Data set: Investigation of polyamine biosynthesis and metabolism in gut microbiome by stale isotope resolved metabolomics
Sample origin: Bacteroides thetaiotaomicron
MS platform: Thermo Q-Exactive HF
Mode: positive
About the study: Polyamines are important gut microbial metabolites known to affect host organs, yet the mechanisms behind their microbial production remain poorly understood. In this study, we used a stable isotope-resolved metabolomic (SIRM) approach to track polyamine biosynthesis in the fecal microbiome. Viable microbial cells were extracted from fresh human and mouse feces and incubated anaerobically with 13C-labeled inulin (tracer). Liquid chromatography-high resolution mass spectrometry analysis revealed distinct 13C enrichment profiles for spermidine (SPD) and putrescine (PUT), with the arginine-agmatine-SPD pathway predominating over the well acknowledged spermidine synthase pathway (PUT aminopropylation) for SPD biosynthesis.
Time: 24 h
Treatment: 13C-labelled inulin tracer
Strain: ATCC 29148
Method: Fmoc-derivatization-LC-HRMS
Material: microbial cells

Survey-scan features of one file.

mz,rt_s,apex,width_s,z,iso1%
110.0204,544,3.7e6,7,-,-
542.6720,544,2.6e6,7,2,59
421.3177,544,1.6e6,8,-,-
228.1203,544,1.2e6,11,2,33
102.0343,544,5.6e6,6,-,-
421.3465,544,2.8e6,8,1,28
570.2576,544,1.7e6,7,1,30
747.2034,544,8.7e5,8,1,53
733.2154,544,7.9e5,7,1,65
180.5546,544,7.8e5,18,-,-
457.3677,545,5.9e6,9,1,29
548.2758,545,5.3e6,11,1,31
374.1062,545,4.8e6,8,2,51
426.3214,545,2.9e6,9,2,64
302.5770,545,2.1e6,8,2,41
455.3522,545,9.5e5,17,1,38
728.7328,545,8.8e5,6,2,62
597.2596,545,8.8e5,11,-,-
179.0947,545,8.5e5,9,-,-
152.0707,545,8.0e5,8,-,-
483.1916,546,2.9e6,9,1,37
560.1672,546,2.0e6,5,2,51
223.5510,546,1.5e6,9,-,-
512.3949,546,9.6e5,8,1,38
418.3892,546,8.0e5,9,-,-
434.0489,546,9.4e5,14,-,-
202.0520,547,1.8e6,8,2,24
235.0590,547,1.6e6,8,-,-
871.4002,547,8.4e5,7,1,62
305.1134,547,8.1e5,8,-,-
133.0319,547,6.6e6,9,1,8
391.0999,547,4.0e6,7,2,54
194.0483,547,3.5e6,9,1,11
394.1087,547,3.0e6,7,1,22
559.6659,547,2.6e6,7,1,40
426.0457,547,2.3e6,10,1,24
104.0533,547,2.0e6,8,-,-
414.0952,547,1.9e6,10,-,-
328.1367,547,1.7e6,9,1,25
452.1168,547,1.6e6,10,-,-
